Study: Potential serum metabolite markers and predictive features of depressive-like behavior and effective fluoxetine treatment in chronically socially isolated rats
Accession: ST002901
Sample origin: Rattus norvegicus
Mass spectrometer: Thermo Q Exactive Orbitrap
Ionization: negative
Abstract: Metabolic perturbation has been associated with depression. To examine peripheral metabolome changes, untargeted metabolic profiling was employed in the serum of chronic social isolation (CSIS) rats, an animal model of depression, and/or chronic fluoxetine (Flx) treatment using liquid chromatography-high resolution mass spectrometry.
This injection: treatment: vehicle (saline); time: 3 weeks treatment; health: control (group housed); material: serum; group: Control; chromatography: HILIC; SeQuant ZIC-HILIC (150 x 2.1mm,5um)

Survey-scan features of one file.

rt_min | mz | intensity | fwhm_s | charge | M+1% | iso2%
7.47 | 124.0085 | 3.7e4 | 16 | - | - | -
7.47 | 79.9571 | 2.9e4 | 16 | - | - | -
7.47 | 364.1070 | 2.7e4 | 29 | - | - | -
7.47 | 422.9823 | 2.5e4 | 13 | - | - | -
7.47 | 248.9219 | 2.2e4 | 23 | - | - | -
7.47 | 144.9605 | 2.2e4 | 16 | - | - | -
7.47 | 362.8752 | 1.6e4 | 23 | - | - | -
7.47 | 120.0395 | 1.1e4 | 23 | - | - | -
7.47 | 118.0523 | 1.1e4 | 23 | - | - | -
7.47 | 114.0257 | 9.1e3 | 16 | - | - | -
7.53 | 810.5291 | 3.5e5 | 16 | 1 | 44 | -
7.53 | 412.9641 | 2.7e5 | 16 | 1 | 20 | -
7.53 | 166.0010 | 2.2e5 | 16 | 2 | 22 | -
7.53 | 206.9769 | 2.1e5 | 16 | - | - | -
7.53 | 429.0824 | 1.4e5 | 10 | - | - | -
7.53 | 252.0430 | 1.1e5 | 16 | - | - | -
7.53 | 176.8181 | 8.8e4 | 10 | - | - | -
7.53 | 89.0021 | 7.5e4 | 13 | - | - | -
7.53 | 287.6117 | 5.7e4 | 16 | - | - | -
7.53 | 330.0286 | 2.3e4 | 33 | - | - | -
7.58 | 288.6196 | 9.0e4 | 20 | - | - | -
7.58 | 162.0418 | 4.5e4 | 16 | - | - | -
7.63 | 151.0622 | 5.3e5 | 13 | - | - | -
7.63 | 333.6527 | 4.5e5 | 16 | - | - | -
7.63 | 250.7388 | 3.8e5 | 23 | - | - | -
7.63 | 252.0548 | 3.6e5 | 20 | 1 | 9 | -
7.63 | 327.6594 | 2.7e5 | 16 | - | - | -
7.63 | 252.7366 | 2.6e5 | 23 | - | - | -
7.63 | 285.7075 | 2.5e5 | 10 | - | - | -
7.63 | 287.7051 | 2.2e5 | 10 | - | - | -
7.63 | 258.9914 | 1.9e5 | 10 | - | - | -
7.63 | 248.7408 | 1.8e5 | 20 | - | - | -
7.63 | 265.0927 | 9.7e4 | 23 | - | - | -
7.63 | 184.9462 | 8.9e4 | 20 | - | - | -
7.63 | 277.7577 | 8.8e4 | 16 | - | - | -
7.63 | 335.6504 | 8.6e4 | 16 | - | - | -
7.63 | 186.9441 | 7.9e4 | 20 | - | - | -
7.63 | 294.0653 | 7.9e4 | 16 | - | - | -
7.63 | 89.0335 | 7.2e4 | 39 | - | - | -
7.63 | 161.0101 | 6.6e4 | 56 | - | - | -
7.63 | 126.0321 | 6.4e4 | 16 | - | - | -
7.63 | 254.7341 | 5.9e4 | 20 | - | - | -
7.63 | 230.9698 | 5.9e4 | 23 | - | - | -
7.63 | 786.5301 | 5.6e4 | 13 | - | - | -
7.63 | 788.5450 | 4.7e4 | 16 | - | - | -
7.63 | 135.0310 | 4.3e4 | 33 | - | - | -
7.63 | 206.0675 | 2.9e4 | 20 | - | - | -
7.69 | 433.2359 | 5.1e5 | 20 | 1 | 22 | -
7.69 | 258.9821 | 4.4e5 | 23 | 1 | 7 | 102
7.69 | 537.1618 | 3.5e5 | 16 | 1 | 26 | 107
7.69 | 286.9770 | 1.8e5 | 20 | - | - | -
7.69 | 288.9750 | 1.7e5 | 20 | - | - | -
7.69 | 347.0169 | 1.2e5 | 13 | - | - | -
7.69 | 372.0661 | 1.0e5 | 16 | - | - | -
7.69 | 249.0074 | 1.0e5 | 16 | - | - | -
7.69 | 345.0190 | 9.4e4 | 13 | - | - | -
7.69 | 374.0642 | 8.6e4 | 16 | - | - | -
7.69 | 435.2520 | 8.2e4 | 20 | - | - | -
7.69 | 265.8521 | 8.1e4 | 16 | - | - | -
7.69 | 251.0037 | 7.7e4 | 13 | - | - | -
7.69 | 267.8500 | 7.7e4 | 16 | - | - | -
7.69 | 306.6780 | 7.0e4 | 16 | - | - | -
7.69 | 360.0486 | 6.1e4 | 16 | - | - | -
7.69 | 253.0018 | 5.4e4 | 13 | - | - | -
7.69 | 396.0361 | 4.8e4 | 16 | - | - | -
7.69 | 358.0505 | 4.8e4 | 13 | - | - | -
7.69 | 275.7600 | 3.9e4 | 16 | - | - | -
7.69 | 279.7558 | 3.8e4 | 16 | - | - | -
7.69 | 308.6760 | 3.4e4 | 13 | - | - | -
7.69 | 301.7703 | 2.5e4 | 16 | - | - | -
7.69 | 437.2673 | 2.2e4 | 26 | - | - | -
7.69 | 152.9956 | 2.0e4 | 36 | - | - | -
7.74 | 182.8256 | 5.1e5 | 16 | - | - | -
7.74 | 126.9236 | 3.8e5 | 13 | - | - | -
7.74 | 124.9256 | 3.3e5 | 13 | - | - | -
7.74 | 184.8235 | 3.0e5 | 16 | - | - | -
7.74 | 180.8278 | 2.6e5 | 16 | - | - | -
7.74 | 392.0206 | 2.5e5 | 16 | 1 | 11 | -
7.74 | 513.1618 | 2.4e5 | 16 | - | - | -
7.74 | 515.1597 | 2.3e5 | 13 | 1 | 27 | -
7.74 | 390.0228 | 2.3e5 | 16 | - | - | -
7.74 | 290.6951 | 1.3e5 | 16 | - | - | -
7.74 | 226.7613 | 1.3e5 | 23 | - | - | -
7.74 | 302.6817 | 1.3e5 | 16 | - | - | -
7.74 | 409.2360 | 1.1e5 | 23 | 1 | 28 | -
7.74 | 304.6802 | 1.1e5 | 20 | - | - | -
7.74 | 178.8449 | 1.0e5 | 16 | - | - | -
7.74 | 180.8429 | 9.3e4 | 16 | - | - | -
7.74 | 93.0100 | 5.5e4 | 40 | - | - | -
7.74 | 228.9720 | 4.7e4 | 20 | - | - | -
7.74 | 226.8475 | 4.1e4 | 13 | - | - | -
7.74 | 148.9052 | 3.7e4 | 16 | - | - | -
7.80 | 451.0067 | 5.6e5 | 10 | - | - | -
7.80 | 449.0088 | 5.4e5 | 10 | - | - | -
7.80 | 220.7672 | 4.0e5 | 23 | - | - | -
7.80 | 92.0351 | 3.8e5 | 79 | - | - | -
7.80 | 369.0827 | 3.7e5 | 13 | - | - | -
7.80 | 201.8223 | 1.1e5 | 13 | - | - | -
7.80 | 347.7163 | 9.8e4 | 10 | - | - | -
7.80 | 345.7189 | 9.6e4 | 13 | - | - | -
7.80 | 303.6809 | 8.7e4 | 13 | - | - | -
7.80 | 78.9006 | 8.5e4 | 16 | - | - | -
7.80 | 231.0625 | 7.1e4 | 13 | - | - | -
7.80 | 434.0219 | 6.8e4 | 17 | - | - | -
7.80 | 146.9074 | 5.0e4 | 20 | - | - | -
7.80 | 173.0099 | 4.5e4 | 20 | - | - | -
7.80 | 203.8201 | 4.2e4 | 27 | - | - | -
7.80 | 100.0049 | 3.7e4 | 47 | - | - | -
7.80 | 89.0083 | 2.0e4 | 49 | - | - | -
7.85 | 145.0153 | 3.9e5 | 14 | - | - | -
7.85 | 75.0089 | 2.2e5 | 49 | - | - | -
7.85 | 207.9946 | 1.7e5 | 17 | - | - | -
7.85 | 71.0139 | 1.4e5 | 30 | - | - | -
7.85 | 89.0028 | 1.2e5 | 96 | - | - | -
7.85 | 89.0159 | 8.2e4 | 60 | - | - | -
7.85 | 89.0344 | 7.1e4 | 40 | - | - | -
7.85 | 199.8243 | 6.7e4 | 27 | - | - | -
7.85 | 257.0780 | 6.7e4 | 10 | - | - | -
7.85 | 152.0655 | 2.7e4 | 20 | - | - | -
7.85 | 134.0008 | 2.3e4 | 70 | - | - | -
7.91 | 181.0376 | 4.3e5 | 13 | - | - | -
7.91 | 170.9978 | 3.3e5 | 13 | - | - | -
7.91 | 365.1352 | 2.1e5 | 17 | 1 | 22 | -
7.91 | 187.0385 | 1.6e5 | 20 | - | - | -
7.91 | 180.8138 | 9.3e4 | 17 | - | - | -
7.91 | 73.0296 | 6.3e4 | 17 | - | - | -
7.91 | 241.0933 | 4.3e4 | 20 | - | - | -
7.91 | 135.9721 | 3.7e4 | 20 | - | - | -
7.91 | 338.0880 | 3.0e4 | 13 | - | - | -
7.91 | 161.0229 | 2.1e4 | 63 | - | - | -
7.91 | 82.0303 | 1.3e4 | 20 | - | - | -
7.97 | 152.0033 | 5.6e5 | 13 | - | - | -
7.97 | 112.9870 | 5.0e5 | 50 | - | - | -
7.97 | 528.3095 | 4.8e5 | 13 | - | - | -
7.97 | 86.0001 | 2.8e5 | 17 | - | - | -
7.97 | 178.8161 | 2.0e5 | 17 | - | - | -
7.97 | 506.3248 | 1.9e5 | 10 | - | - | -
7.97 | 106.9820 | 1.7e5 | 17 | - | - | -
7.97 | 176.8181 | 1.5e5 | 27 | - | - | -
7.97 | 155.8752 | 1.3e5 | 24 | - | - | -
7.97 | 305.0546 | 1.3e5 | 10 | - | - | -
7.97 | 553.1017 | 1.3e5 | 17 | - | - | -
7.97 | 262.1295 | 1.2e5 | 10 | - | - | -
7.97 | 387.2864 | 1.1e5 | 10 | - | - | -
7.97 | 508.3401 | 1.1e5 | 13 | - | - | -
7.97 | 94.9816 | 7.3e4 | 13 | - | - | -
7.97 | 194.9975 | 6.7e4 | 13 | - | - | -
7.97 | 188.0935 | 6.7e4 | 13 | - | - | -
7.97 | 491.1339 | 6.7e4 | 17 | - | - | -
7.97 | 157.8730 | 6.5e4 | 24 | - | - | -
7.97 | 436.0948 | 6.4e4 | 10 | - | - | -
7.97 | 138.0319 | 4.7e4 | 17 | - | - | -
7.97 | 366.1227 | 4.0e4 | 17 | - | - | -
7.97 | 194.0828 | 2.0e4 | 20 | - | - | -
7.97 | 182.0468 | 1.5e4 | 20 | - | - | -
7.97 | 311.1686 | 1.4e4 | 20 | - | - | -
8.02 | 274.0026 | 4.2e5 | 13 | 1 | 11 | -
8.02 | 101.0254 | 2.6e5 | 23 | - | - | -
8.02 | 494.3249 | 1.9e5 | 10 | - | - | -
8.02 | 645.3054 | 1.5e5 | 10 | 1 | 26 | -
8.02 | 504.3093 | 1.4e5 | 10 | - | - | -
8.02 | 255.0803 | 6.9e4 | 13 | - | - | -
8.02 | 162.8950 | 5.1e4 | 20 | - | - | -
8.02 | 122.9771 | 4.6e4 | 17 | - | - | -
8.02 | 268.9969 | 4.3e4 | 13 | - | - | -
8.02 | 138.0208 | 4.1e4 | 27 | - | - | -
8.02 | 250.0392 | 3.4e4 | 20 | - | - | -
8.02 | 159.0673 | 3.2e4 | 86 | - | - | -
8.02 | 151.0411 | 3.0e4 | 40 | - | - | -
8.02 | 279.2328 | 2.6e4 | 20 | - | - | -
8.02 | 211.0367 | 1.7e4 | 13 | - | - | -
8.02 | 90.0196 | 1.5e4 | 37 | - | - | -
8.02 | 175.0620 | 1.4e4 | 20 | - | - | -
8.02 | 469.7813 | 1.4e4 | 27 | - | - | -
8.02 | 215.0106 | 9.4e3 | 37 | - | - | -
8.08 | 466.2937 | 5.8e5 | 10 | 1 | 21 | -
8.08 | 153.0316 | 5.6e5 | 10 | - | - | -
8.08 | 283.0780 | 4.8e5 | 13 | - | - | -
8.08 | 256.0594 | 4.2e5 | 13 | - | - | -
8.08 | 266.0879 | 3.7e5 | 13 | 1 | 9 | -
8.08 | 450.2624 | 3.4e5 | 13 | - | - | -
8.08 | 231.9319 | 3.1e5 | 20 | - | - | -
8.08 | 134.8663 | 2.1e5 | 20 | - | - | -
8.08 | 118.9054 | 2.0e5 | 30 | - | - | -
8.08 | 306.0576 | 1.4e5 | 10 | - | - | -
8.08 | 239.0775 | 1.3e5 | 17 | - | - | -
8.08 | 258.0565 | 1.2e5 | 17 | - | - | -
8.08 | 220.0830 | 1.2e5 | 13 | - | - | -
8.08 | 310.1142 | 1.0e5 | 13 | - | - | -
8.08 | 255.2325 | 1.0e5 | 13 | - | - | -
8.08 | 73.9707 | 9.1e4 | 73 | - | - | -
8.08 | 178.8813 | 9.0e4 | 27 | - | - | -
8.08 | 230.9970 | 7.6e4 | 33 | - | - | -
8.08 | 187.9425 | 5.7e4 | 20 | - | - | -
8.08 | 167.0029 | 5.0e4 | 17 | - | - | -
8.08 | 180.8795 | 4.6e4 | 27 | - | - | -
8.08 | 110.0261 | 4.0e4 | 10 | - | - | -
8.08 | 157.0153 | 2.8e4 | 20 | - | - | -
8.08 | 232.9317 | 2.5e4 | 24 | - | - | -
8.08 | 240.9792 | 2.4e4 | 24 | - | - | -
8.08 | 189.0410 | 1.6e4 | 17 | - | - | -
8.08 | 84.9911 | 1.6e4 | 44 | - | - | -
8.08 | 185.1190 | 1.5e4 | 44 | - | - | -
8.08 | 124.0084 | 1.5e4 | 20 | - | - | -
8.08 | 364.1072 | 1.3e4 | 34 | - | - | -
8.08 | 166.0518 | 1.2e4 | 20 | - | - | -
8.08 | 164.8919 | 1.1e4 | 17 | - | - | -
8.13 | 132.8691 | 4.1e5 | 17 | - | - | -
8.13 | 464.3143 | 4.1e5 | 10 | - | - | -
8.13 | 215.0334 | 3.9e5 | 14 | 1 | 8 | 34
8.13 | 585.3044 | 3.4e5 | 10 | - | - | -
8.13 | 304.0131 | 3.2e5 | 17 | - | - | -
8.13 | 265.0927 | 3.0e5 | 17 | 1 | 9 | 11
8.13 | 242.0521 | 2.1e5 | 17 | - | - | -
8.13 | 438.2626 | 1.2e5 | 10 | - | - | -
8.13 | 89.0477 | 1.1e5 | 66 | - | - | -
8.13 | 136.8643 | 1.0e5 | 20 | - | - | -
8.13 | 313.0930 | 5.9e4 | 20 | - | - | -
8.13 | 277.0733 | 5.0e4 | 10 | - | - | -
8.13 | 93.0101 | 4.9e4 | 24 | - | - | -
8.13 | 221.0127 | 3.9e4 | 27 | - | - | -
8.13 | 94.0054 | 2.6e4 | 20 | - | - | -
8.19 | 635.2844 | 5.5e4 | 14 | - | - | -
8.19 | 192.9294 | 2.6e4 | 60 | - | - | -
8.19 | 189.9322 | 1.9e4 | 40 | - | - | -
8.25 | 850.5608 | 4.6e5 | 14 | - | - | -
8.25 | 840.5767 | 1.1e5 | 10 | - | - | -
8.25 | 195.0516 | 5.9e4 | 14 | - | - | -
8.30 | 870.5867 | 8.5e4 | 10 | 1 | 68 | -
8.30 | 261.1241 | 4.1e4 | 13 | - | - | -
8.30 | 135.0771 | 1.1e4 | 24 | - | - | -
8.36 | 800.5456 | 3.1e5 | 13 | 1 | 46 | -
8.36 | 816.5760 | 2.1e5 | 13 | 1 | 52 | -
8.36 | 842.5555 | 1.7e5 | 20 | 1 | 48 | -
8.36 | 157.0126 | 5.4e4 | 60 | - | - | -
8.36 | 868.5704 | 2.6e4 | 17 | 1 | 63 | -
8.36 | 144.9604 | 2.0e4 | 40 | - | - | -
8.36 | 165.0567 | 8.4e3 | 20 | - | - | -
8.42 | 147.0463 | 5.0e5 | 10 | - | - | -
8.42 | 788.5455 | 2.5e5 | 10 | 1 | 41 | -
8.42 | 310.0019 | 2.3e5 | 13 | - | - | -
8.42 | 244.1091 | 2.2e5 | 10 | - | - | -
8.42 | 184.0752 | 2.1e5 | 13 | - | - | -
8.42 | 790.5594 | 1.4e5 | 10 | 1 | 35 | -
8.42 | 775.5338 | 7.9e4 | 10 | - | - | -
8.42 | 324.0726 | 4.8e4 | 10 | - | - | -
8.42 | 60.4760 | 3.4e4 | 13 | - | - | -
8.42 | 146.0293 | 2.8e4 | 60 | - | - | -
8.47 | 344.1350 | 5.2e5 | 13 | - | - | -
8.47 | 776.5452 | 4.9e5 | 13 | 1 | 45 | -
8.47 | 238.1299 | 3.6e5 | 13 | - | - | -
8.47 | 238.0393 | 3.4e5 | 13 | - | - | -
8.47 | 520.2676 | 3.0e5 | 13 | - | - | -
8.47 | 75.0089 | 2.9e5 | 13 | - | - | -
8.47 | 522.2836 | 1.9e5 | 16 | 1 | 25 | -
8.47 | 846.5866 | 1.2e5 | 13 | 1 | 63 | -
8.47 | 524.2992 | 7.9e4 | 16 | - | - | -
8.47 | 788.5815 | 2.9e4 | 13 | - | - | -
8.47 | 89.0423 | 2.2e4 | 20 | - | - | -
8.53 | 313.0564 | 4.1e5 | 13 | - | - | -
8.53 | 248.1140 | 4.1e5 | 10 | - | - | -
8.53 | 144.1041 | 3.4e5 | 10 | - | - | -
8.53 | 188.0936 | 2.7e5 | 20 | - | - | -
8.53 | 764.5821 | 2.0e5 | 10 | - | - | -
8.53 | 225.5496 | 1.6e5 | 13 | - | - | -
8.53 | 764.5453 | 1.5e5 | 13 | - | - | -
8.53 | 790.5975 | 1.3e5 | 13 | - | - | -
8.53 | 816.5399 | 6.7e4 | 10 | - | - | -
8.53 | 255.0722 | 4.2e4 | 29 | - | - | -
8.53 | 180.8797 | 2.8e4 | 33 | - | - | -
8.53 | 78.9862 | 2.2e4 | 29 | - | - | -
8.58 | 285.0826 | 4.1e5 | 13 | 1 | 12 | -
8.58 | 329.0925 | 3.9e5 | 10 | - | - | -
8.58 | 132.8691 | 3.4e5 | 13 | - | - | -
8.58 | 143.0360 | 3.3e5 | 19 | - | - | -
8.58 | 220.0830 | 3.2e5 | 13 | - | - | -
8.58 | 335.0731 | 2.1e5 | 10 | - | - | -
8.58 | 157.0991 | 2.1e5 | 10 | - | - | -
8.58 | 239.0776 | 1.8e5 | 13 | - | - | -
8.58 | 209.0672 | 1.8e5 | 33 | - | - | -
8.58 | 275.0538 | 1.8e5 | 13 | - | - | -
8.58 | 306.9992 | 1.6e5 | 10 | - | - | -
8.58 | 144.0313 | 1.2e5 | 33 | - | - | -
8.58 | 245.0434 | 1.1e5 | 13 | - | - | -
8.58 | 267.0720 | 1.0e5 | 26 | - | - | -
8.58 | 308.9964 | 9.9e4 | 10 | - | - | -
8.58 | 299.0982 | 8.0e4 | 13 | - | - | -
8.58 | 329.1087 | 7.6e4 | 23 | - | - | -
8.58 | 342.9570 | 7.5e4 | 20 | - | - | -
8.58 | 155.8753 | 7.2e4 | 19 | - | - | -
8.58 | 292.1401 | 6.4e4 | 33 | - | - | -
8.58 | 120.9024 | 6.4e4 | 39 | - | - | -
8.58 | 85.0299 | 6.4e4 | 36 | - | - | -
8.58 | 89.0337 | 6.3e4 | 23 | - | - | -
8.58 | 874.5461 | 6.2e4 | 13 | 1 | 68 | -
8.58 | 293.0488 | 6.2e4 | 33 | - | - | -
8.58 | 66.0097 | 5.9e4 | 13 | - | - | -
8.58 | 345.1037 | 5.8e4 | 13 | - | - | -
8.58 | 162.8950 | 5.3e4 | 29 | - | - | -
8.58 | 193.0360 | 4.3e4 | 23 | - | - | -
8.58 | 262.1292 | 4.0e4 | 26 | - | - | -
8.58 | 157.8730 | 3.7e4 | 16 | - | - | -
8.58 | 125.0257 | 3.6e4 | 16 | - | - | -
8.58 | 294.1793 | 3.2e4 | 39 | - | - | -
8.58 | 232.1194 | 3.1e4 | 16 | - | - | -
8.58 | 191.0569 | 2.9e4 | 23 | - | - | -
8.58 | 118.0524 | 2.7e4 | 63 | - | - | -
8.58 | 103.0047 | 2.6e4 | 33 | - | - | -
8.58 | 362.8752 | 2.5e4 | 26 | - | - | -
8.63 | 310.1507 | 4.1e5 | 10 | - | - | -
8.63 | 195.0109 | 4.0e5 | 10 | - | - | -
8.63 | 117.0206 | 3.4e5 | 23 | - | - | -
8.63 | 231.9319 | 3.4e5 | 23 | - | - | -
8.63 | 118.9054 | 1.9e5 | 39 | - | - | -
8.63 | 116.9085 | 1.8e5 | 36 | - | - | -
8.63 | 317.0205 | 1.5e5 | 10 | - | - | -
8.63 | 137.1056 | 1.4e5 | 10 | - | - | -
8.63 | 144.0466 | 1.4e5 | 13 | - | - | -
8.63 | 116.9299 | 1.4e5 | 33 | - | - | -
8.63 | 89.0470 | 1.1e5 | 39 | - | - | -
8.63 | 139.0080 | 7.3e4 | 13 | - | - | -
8.63 | 457.2361 | 7.0e4 | 26 | - | - | -
8.63 | 215.0680 | 6.9e4 | 13 | - | - | -
8.63 | 140.9873 | 6.0e4 | 16 | - | - | -
8.63 | 80.9172 | 5.9e4 | 20 | - | - | -
8.63 | 187.9426 | 5.8e4 | 20 | - | - | -
8.63 | 161.0101 | 5.8e4 | 23 | - | - | -
8.63 | 163.0623 | 5.4e4 | 49 | - | - | -
8.63 | 382.1004 | 4.6e4 | 16 | - | - | -
8.63 | 152.9873 | 4.6e4 | 23 | - | - | -
8.63 | 130.9312 | 4.1e4 | 56 | - | - | -
8.63 | 165.0413 | 4.0e4 | 36 | - | - | -
8.63 | 99.0097 | 3.9e4 | 33 | - | - | -
8.63 | 265.1480 | 3.7e4 | 20 | - | - | -
8.63 | 208.0548 | 3.5e4 | 29 | - | - | -
8.63 | 114.0287 | 3.3e4 | 33 | - | - | -
8.63 | 221.0671 | 2.9e4 | 39 | - | - | -
8.63 | 172.0261 | 2.8e4 | 33 | - | - | -
8.63 | 102.0288 | 2.8e4 | 36 | - | - | -
8.63 | 95.0148 | 2.5e4 | 26 | - | - | -
8.63 | 191.0204 | 2.4e4 | 26 | - | - | -
8.63 | 76.0123 | 2.1e4 | 20 | - | - | -
8.63 | 188.0573 | 1.9e4 | 26 | - | - | -
8.63 | 80.9753 | 1.8e4 | 36 | - | - | -
8.63 | 325.1841 | 1.6e4 | 16 | - | - | -
8.69 | 140.0113 | 3.6e5 | 10 | - | - | -
8.69 | 157.0889 | 9.8e4 | 13 | - | - | -
8.69 | 157.0502 | 6.1e4 | 16 | - | - | -
8.69 | 160.8980 | 4.3e4 | 23 | - | - | -
8.69 | 232.9320 | 4.1e4 | 16 | - | - | -
8.69 | 116.0366 | 3.7e4 | 36 | - | - | -
8.69 | 100.9346 | 3.3e4 | 20 | - | - | -
8.69 | 113.0006 | 2.7e4 | 36 | - | - | -
8.69 | 203.9372 | 2.2e4 | 16 | - | - | -
8.69 | 89.0381 | 1.9e4 | 46 | - | - | -
8.69 | 125.0370 | 1.2e4 | 23 | - | - | -
8.74 | 129.0570 | 3.7e5 | 106 | - | - | -
8.74 | 190.9293 | 2.3e5 | 23 | - | - | -
8.74 | 86.0002 | 2.2e5 | 23 | - | - | -
8.74 | 117.0568 | 1.7e5 | 63 | - | - | -
8.74 | 146.9397 | 1.1e5 | 23 | - | - | -
8.74 | 775.3411 | 9.1e4 | 10 | - | - | -
8.74 | 340.9602 | 8.8e4 | 20 | - | - | -
8.74 | 96.0099 | 5.6e4 | 39 | - | - | -
8.74 | 356.0986 | 5.5e4 | 13 | - | - | -
8.74 | 433.2359 | 4.0e4 | 36 | - | - | -
8.74 | 309.1190 | 2.2e4 | 29 | - | - | -
8.80 | 112.9870 | 5.6e5 | 46 | - | - | -
8.80 | 293.1757 | 1.3e5 | 53 | - | - | -
8.80 | 316.0965 | 7.2e4 | 33 | - | - | -
8.85 | 92.0351 | 5.0e5 | 73 | - | - | -
8.85 | 89.0222 | 4.5e5 | 89 | - | - | -
8.85 | 276.0174 | 4.2e5 | 23 | - | - | -
8.85 | 855.6606 | 4.1e5 | 13 | 1 | 59 | -
8.85 | 829.6447 | 1.9e5 | 13 | - | - | -
8.85 | 137.1056 | 1.6e5 | 17 | - | - | -
8.85 | 831.6589 | 1.1e5 | 13 | 1 | 46 | -
8.85 | 845.6758 | 5.5e4 | 17 | 1 | 52 | -
8.85 | 145.0629 | 5.0e4 | 23 | - | - | -
8.85 | 338.0896 | 4.5e4 | 29 | - | - | -
8.85 | 844.6623 | 4.2e4 | 17 | - | - | -
8.85 | 131.0474 | 4.2e4 | 46 | - | - | -
8.85 | 120.0137 | 3.5e4 | 23 | - | - | -
8.85 | 171.9478 | 3.1e4 | 33 | - | - | -
8.85 | 127.0162 | 2.7e4 | 46 | - | - | -
8.91 | 775.5972 | 3.1e5 | 13 | 1 | 54 | -
8.91 | 102.9499 | 2.1e4 | 70 | - | - | -
8.96 | 71.0139 | 4.3e5 | 26 | - | - | -
8.96 | 733.5503 | 3.6e5 | 13 | - | - | -
8.96 | 303.0581 | 3.4e5 | 10 | - | - | -
8.96 | 271.0700 | 3.1e5 | 10 | - | - | -
8.96 | 687.5382 | 2.7e5 | 13 | - | - | -
8.96 | 381.1876 | 2.5e5 | 10 | - | - | -
8.96 | 83.0659 | 2.2e5 | 10 | - | - | -
8.96 | 791.5922 | 1.1e5 | 17 | - | - | -
8.96 | 143.0715 | 9.3e4 | 20 | - | - | -
8.96 | 89.0345 | 9.1e4 | 49 | - | - | -
8.96 | 137.0255 | 8.2e4 | 76 | - | - | -
8.96 | 89.0162 | 7.6e4 | 49 | - | - | -
8.96 | 162.0500 | 4.1e4 | 46 | - | - | -
